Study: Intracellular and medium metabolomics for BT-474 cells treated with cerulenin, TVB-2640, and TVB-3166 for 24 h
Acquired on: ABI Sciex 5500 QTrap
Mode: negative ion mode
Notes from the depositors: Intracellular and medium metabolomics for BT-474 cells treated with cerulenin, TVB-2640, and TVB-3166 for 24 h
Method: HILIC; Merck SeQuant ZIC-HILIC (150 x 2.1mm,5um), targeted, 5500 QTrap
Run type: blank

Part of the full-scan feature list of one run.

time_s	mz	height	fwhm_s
407	74.007	9.6e2	4
407	78.960	4.0e2	4
411	73.033	2.1e4	121
417	88.040	9.2e3	7
419	88.040	1.0e4	3
421	120.012	2.3e3	7
427	88.040	9.2e3	6
431	120.012	1.8e4	33
432	115.004	1.1e4	21
432	88.040	7.1e3	4
435	71.014	9.8e3	3
436	88.040	2.2e3	9
437	71.014	1.1e4	9
440	74.007	5.2e2	18
441	87.009	2.9e3	133
443	88.040	1.0e4	73
444	71.014	1.1e4	4
445	408.011	6.1e1	8
447	74.007	5.2e2	18
458	120.012	1.9e3	7
468	115.004	1.4e4	50
473	120.012	1.6e3	5
497	71.014	1.1e4	30
625	111.009	1.7e4	371
773	156.078	5.6e2	27
773	131.083	7.7e3	28
